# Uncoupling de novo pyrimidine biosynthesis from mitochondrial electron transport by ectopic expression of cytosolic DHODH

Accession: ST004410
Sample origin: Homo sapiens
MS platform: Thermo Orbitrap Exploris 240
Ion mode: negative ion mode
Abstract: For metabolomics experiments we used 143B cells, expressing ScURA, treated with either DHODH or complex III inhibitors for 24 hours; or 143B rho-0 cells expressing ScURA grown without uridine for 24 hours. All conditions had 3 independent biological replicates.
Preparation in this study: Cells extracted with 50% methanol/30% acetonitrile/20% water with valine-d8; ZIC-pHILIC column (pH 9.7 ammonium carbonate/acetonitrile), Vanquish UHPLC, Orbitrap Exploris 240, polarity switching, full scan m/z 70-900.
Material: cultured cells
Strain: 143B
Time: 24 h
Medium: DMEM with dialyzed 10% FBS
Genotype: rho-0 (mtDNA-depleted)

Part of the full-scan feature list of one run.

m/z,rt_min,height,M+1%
378.885,14.58,7.1e5,-
590.814,14.58,6.4e5,-
303.909,14.58,5.8e5,-
692.781,14.58,5.7e5,-
621.814,14.58,5.0e5,-
73.976,14.58,3.7e5,-
83.724,14.58,3.3e5,-
70.311,14.58,3.0e5,-
205.966,14.58,2.4e5,-
601.805,14.59,1.1e6,-
719.262,14.59,1.1e6,93
686.276,14.59,9.5e5,57
226.862,14.59,8.7e5,-
164.964,14.59,7.4e5,-
342.895,14.59,6.9e5,-
655.289,14.59,5.9e5,55
691.760,14.59,5.4e5,-
335.398,14.59,5.1e5,-
744.742,14.59,4.7e5,-
324.885,14.59,4.4e5,-
180.926,14.59,4.2e5,-
76.198,14.59,2.8e5,-
241.217,14.59,2.7e5,-
142.982,14.59,2.5e5,-
568.832,14.59,2.1e5,-
228.939,14.61,7.5e5,-
228.924,14.61,7.1e5,-
683.774,14.61,5.6e5,-
188.937,14.61,5.4e5,-
298.906,14.61,5.3e5,-
825.060,14.61,5.2e5,-
527.330,14.61,4.8e5,-
878.209,14.61,4.5e5,-
82.975,14.61,2.9e5,-
101.024,14.61,1.8e5,-
696.779,14.62,7.0e5,-
724.773,14.62,6.2e5,-
100.002,14.62,5.7e5,-
792.240,14.62,4.4e5,-
845.222,14.62,3.9e5,-
714.091,14.62,3.0e5,-
145.984,14.64,1.0e6,-
817.397,14.64,4.4e5,-
661.449,14.64,3.7e5,-
208.954,14.64,3.5e5,-
364.877,14.65,9.6e5,-
855.725,14.65,5.4e5,-
226.863,14.67,6.0e5,-
567.801,14.67,5.4e5,-
454.832,14.67,2.2e5,-
832.712,14.69,3.6e5,-
640.779,14.70,6.8e5,-
693.761,14.70,5.9e5,-
779.729,14.70,3.8e5,-
587.797,14.70,3.5e5,-
799.726,14.70,3.2e5,-
609.791,14.70,2.6e5,-
85.030,14.70,2.4e5,-
320.885,14.70,2.3e5,-
356.871,14.70,1.8e5,-
116.959,14.72,1.0e6,-
620.783,14.72,8.4e5,-
726.747,14.72,7.5e5,-
746.744,14.72,6.8e5,-
342.882,14.72,6.0e5,-
218.921,14.72,5.6e5,-
461.836,14.72,3.1e5,-
759.407,14.72,2.8e5,-
237.134,14.72,2.5e5,-
673.765,14.73,9.9e5,-
840.699,14.73,6.8e5,-
681.753,14.73,4.2e5,-
787.717,14.73,3.2e5,-
500.824,14.73,3.0e5,-
662.773,14.73,2.8e5,-
434.836,14.73,2.2e5,-
562.798,14.75,9.0e5,-
648.766,14.75,5.6e5,-
734.734,14.75,5.2e5,-
469.823,14.75,4.9e5,-
701.748,14.75,4.1e5,-
754.732,14.75,3.2e5,-
356.374,14.75,2.2e5,-
446.822,14.75,2.2e5,-
717.721,14.75,1.3e5,-
542.802,14.75,8.9e4,-
363.859,14.76,1.0e6,-
156.952,14.76,9.6e5,-
328.888,14.76,3.5e5,-
583.775,14.76,2.6e5,-
575.788,14.76,2.3e5,-
288.896,14.76,2.2e5,-
139.976,14.78,9.5e5,-
424.828,14.78,7.6e5,-
284.898,14.78,7.3e5,-
578.772,14.78,5.3e5,-
383.855,14.78,4.5e5,-
636.757,14.78,4.5e5,-
856.673,14.78,4.4e5,-
750.708,14.78,3.9e5,-
380.851,14.78,2.8e5,-
656.753,14.78,2.5e5,-
795.704,14.78,2.2e5,-
61.005,14.78,2.1e5,-
157.123,14.78,2.0e5,-
486.815,14.78,1.9e5,-
538.780,14.79,8.4e5,-
705.713,14.79,3.9e5,-
371.846,14.79,3.5e5,-
697.726,14.79,3.1e5,-
689.739,14.79,2.4e5,-
766.683,14.79,2.3e5,-
591.762,14.79,2.2e5,-
477.811,14.79,1.8e5,-
74.025,14.79,1.8e5,-
653.730,14.79,1.7e5,-
664.740,14.79,1.7e5,-
644.744,14.81,6.3e5,-
660.718,14.81,5.5e5,-
434.813,14.81,3.5e5,-
368.841,14.81,3.2e5,-
594.746,14.81,3.1e5,-
222.924,14.81,3.0e5,-
358.868,14.81,1.0e5,-
554.754,14.82,5.4e5,-
493.784,14.82,2.4e5,-
516.798,14.82,2.2e5,-
782.655,14.82,2.1e5,-
300.872,14.82,1.4e5,-
462.796,14.82,1.2e5,-
202.940,14.82,1.2e5,-
262.878,14.84,8.0e5,-
488.782,14.84,7.4e5,-
60.991,14.84,6.7e5,-
180.932,14.84,4.1e5,-
450.787,14.84,3.0e5,-
384.815,14.84,2.2e5,-
430.993,14.84,2.0e5,-
166.994,14.84,2.0e5,-
532.771,14.84,1.9e5,-
161.957,14.84,1.4e5,-
504.756,14.86,4.0e5,-
570.728,14.86,3.8e5,-
440.802,14.86,3.8e5,-
140.940,14.86,3.6e5,-
252.905,14.86,3.5e5,-
379.833,14.86,2.7e5,-
344.861,14.86,1.9e5,-
501.772,14.86,1.7e5,-
426.807,14.86,1.3e5,-
654.710,14.86,1.2e5,-
173.118,14.86,9.2e4,-
222.885,14.87,1.1e6,-
118.958,14.87,6.9e5,-
216.916,14.87,3.1e5,-
304.870,14.87,3.0e5,-
74.968,14.87,2.4e5,-
684.679,14.87,2.1e5,-
141.974,14.87,1.7e5,-
172.926,14.87,1.5e5,-
198.905,14.89,9.8e5,-
344.823,14.89,3.9e5,-
400.789,14.89,3.1e5,-
320.844,14.89,2.9e5,-
520.729,14.89,2.8e5,-
184.929,14.89,2.5e5,-
548.746,14.89,2.3e5,-
414.765,14.89,2.3e5,-
200.903,14.89,1.9e5,-
119.002,14.89,1.2e5,-
194.908,14.90,7.6e5,-
464.763,14.90,7.2e5,-
278.852,14.90,5.2e5,-
234.894,14.90,3.6e5,-
466.761,14.90,2.6e5,-
442.781,14.90,2.0e5,-
398.791,14.92,7.2e5,-
162.947,14.92,3.3e5,-
586.702,14.92,3.0e5,-
336.817,14.92,2.3e5,-
250.868,14.92,2.2e5,-
128.997,14.92,1.9e5,-
708.640,14.92,1.8e5,-
84.009,14.92,1.7e5,-
156.914,14.92,1.5e5,-
269.249,14.92,1.4e5,-
358.799,14.93,8.2e5,-
238.859,14.93,4.6e5,-
292.828,14.93,4.5e5,-
224.166,14.93,2.5e5,-
564.720,14.93,2.3e5,-
221.891,14.93,2.1e5,-
602.675,14.93,2.1e5,-
482.735,14.93,1.8e5,-
222.891,14.93,1.4e5,-
580.694,14.93,1.3e5,-
238.898,14.93,1.2e5,-
626.694,14.93,9.2e4,-
97.984,14.95,4.4e5,-
480.737,14.95,3.9e5,-
290.861,14.95,2.5e5,-
360.797,14.95,2.1e5,-
670.684,14.95,1.3e5,-
98.967,14.95,1.3e5,-
600.709,14.95,1.2e5,-
162.982,14.95,1.0e5,-
175.960,14.97,1.2e5,-
196.906,14.97,1.2e5,-
456.776,14.98,1.4e5,-
185.155,14.98,1.3e5,-
686.658,14.98,1.1e5,-
572.726,15.00,1.4e5,-
297.244,15.01,1.7e5,-
226.864,15.03,2.7e5,-
692.666,15.03,2.5e5,-
814.604,15.03,1.5e5,-
174.954,15.03,1.5e5,-
82.030,15.03,1.5e5,-
68.996,15.03,1.2e5,-
396.825,15.04,2.4e5,-
676.692,15.04,1.9e5,-
144.975,15.06,6.9e5,-
478.770,15.06,1.6e5,-
600.709,15.06,1.2e5,-
594.746,15.08,2.0e5,-
284.898,15.08,1.9e5,-
518.763,15.08,1.6e5,-
466.784,15.08,1.6e5,-
527.753,15.08,1.4e5,-
176.961,15.08,1.2e5,-
606.716,15.08,1.1e5,-
371.846,15.09,2.3e5,-
625.730,15.09,1.5e5,-
584.735,15.09,1.3e5,-
88.040,15.09,1.2e5,-
472.808,15.11,3.7e5,-
660.718,15.11,2.4e5,-
458.797,15.11,2.3e5,-
166.994,15.11,1.5e5,-
485.797,15.11,1.2e5,-
644.744,15.12,3.2e5,-
652.731,15.12,1.3e5,-
424.828,15.14,3.4e5,-
538.780,15.14,3.1e5,-
578.772,15.14,1.7e5,-
391.842,15.14,1.3e5,-
350.869,15.15,8.2e5,-
450.810,15.15,3.4e5,-
417.824,15.15,2.7e5,-
568.761,15.15,2.2e5,-
516.797,15.15,1.3e5,-
91.022,15.17,8.4e5,-
409.837,15.17,3.5e5,-
462.797,15.17,1.7e5,-
548.787,15.17,1.4e5,-
184.961,15.19,1.8e5,-
617.744,15.19,1.4e5,-
495.805,15.20,3.7e5,-
363.859,15.20,3.1e5,-
541.783,15.20,2.6e5,-
85.030,15.20,2.1e5,-
415.822,15.20,2.1e5,-
143.071,15.20,1.8e5,-
416.841,15.22,1.1e6,-
462.819,15.22,4.9e5,-
83.025,15.22,4.5e5,-
109.041,15.22,3.9e5,-
206.950,15.22,3.7e5,-
442.823,15.22,3.7e5,-
389.840,15.22,3.0e5,-
549.770,15.22,2.0e5,-
89.043,15.22,1.5e5,-
410.835,15.22,1.2e5,-
199.134,15.22,1.2e5,-
314.879,15.22,1.1e5,-
622.763,15.22,1.1e5,-
334.896,15.23,1.1e6,-
106.041,15.23,5.5e5,-
381.854,15.23,3.6e5,-
536.813,15.23,2.9e5,-
503.792,15.23,2.9e5,-
562.798,15.23,2.5e5,-
609.756,15.23,2.3e5,-
590.743,15.23,1.9e5,-
515.801,15.23,1.8e5,-
840.698,15.23,1.4e5,-
355.872,15.25,5.0e5,-
470.806,15.25,2.6e5,-
521.787,15.25,2.1e5,-
529.774,15.25,1.6e5,-
654.751,15.25,1.5e5,-
165.041,15.25,1.5e5,-
476.792,15.25,1.5e5,-
856.674,15.25,1.4e5,-
408.854,15.26,4.8e5,-
522.806,15.26,3.2e5,-
446.845,15.26,2.8e5,-
285.271,15.26,1.7e5,-
674.725,15.26,1.5e5,-
115.076,15.26,1.4e5,-
213.186,15.26,1.4e5,-
603.772,15.26,1.2e5,-
96.009,15.26,1.1e5,-
456.834,15.28,4.6e5,-
454.832,15.28,4.5e5,-
434.836,15.28,4.4e5,-
373.867,15.28,3.5e5,-
533.796,15.28,2.5e5,-
529.809,15.28,1.6e5,-
401.850,15.30,5.2e5,-
487.818,15.30,4.4e5,-
367.881,15.30,3.8e5,-
312.914,15.30,3.5e5,-
574.769,15.30,3.4e5,-
375.868,15.30,3.2e5,-
674.747,15.30,2.7e5,-
628.770,15.30,2.6e5,-
586.779,15.30,2.2e5,-
507.814,15.30,1.9e5,-
613.778,15.30,1.7e5,-
566.782,15.30,1.2e5,-
347.885,15.31,3.2e5,-
601.770,15.31,3.1e5,-
468.804,15.31,3.0e5,-
129.056,15.31,2.1e5,-
404.869,15.31,1.4e5,-
98.967,15.31,1.4e5,-
294.904,15.33,6.3e5,-
60.986,15.33,4.5e5,-
440.860,15.33,4.1e5,-
346.866,15.33,2.8e5,-
366.862,15.33,2.7e5,-
558.795,15.33,2.2e5,-
646.765,15.33,2.0e5,-
612.796,15.33,1.8e5,-
393.863,15.34,3.7e5,-
480.814,15.34,2.1e5,-
139.976,15.34,2.1e5,-
176.961,15.34,1.6e5,-
396.844,15.34,1.6e5,-
552.787,15.36,3.4e5,-
342.895,15.36,3.2e5,-
435.818,15.36,1.3e5,-
268.924,15.37,4.9e5,-
460.817,15.37,3.7e5,-
479.831,15.37,3.5e5,-
506.832,15.37,2.9e5,-
513.800,15.37,2.8e5,-
399.848,15.37,2.5e5,-
525.809,15.37,2.2e5,-
427.831,15.37,2.2e5,-
680.733,15.37,2.1e5,-
593.783,15.37,1.8e5,-
354.853,15.37,1.7e5,-
592.763,15.37,1.6e5,-
642.777,15.37,1.4e5,-
60.986,15.39,5.8e5,-
60.996,15.39,4.8e5,-
426.849,15.39,3.6e5,-
320.886,15.39,2.0e5,-
94.993,15.39,1.5e5,-
364.877,15.41,5.2e5,-
452.830,15.41,3.4e5,-
568.761,15.41,1.5e5,-
61.000,15.42,6.0e5,-
470.841,15.42,5.0e5,-
446.822,15.42,3.5e5,-
340.881,15.42,2.8e5,-
324.885,15.42,2.7e5,-
590.743,15.44,2.2e5,-
494.786,15.44,1.6e5,-
131.071,15.44,1.2e5,-
475.808,15.45,2.2e5,-
388.857,15.45,1.7e5,-
472.807,15.45,1.7e5,-
281.161,15.45,1.6e5,-
224.166,15.47,2.8e5,-
165.041,15.47,1.4e5,-
88.040,15.47,1.4e5,-
293.176,15.47,1.4e5,-
430.848,15.49,4.3e5,-
407.835,15.49,3.1e5,-
128.997,15.49,1.8e5,-
500.823,15.49,1.3e5,-
314.879,15.50,2.4e5,-
90.933,15.50,9.3e4,-
415.822,15.52,2.3e5,-
185.118,15.52,1.8e5,-
285.271,15.52,1.3e5,-
529.774,15.52,1.2e5,-
102.064,15.52,1.1e5,-
486.815,15.53,3.1e5,-
298.906,15.55,2.8e5,-
358.868,15.55,2.2e5,-
87.045,15.55,1.8e5,-
582.769,15.55,1.5e5,-
566.794,15.55,1.3e5,-
340.858,15.56,2.8e5,-
355.872,15.56,2.4e5,-
502.789,15.56,2.2e5,-
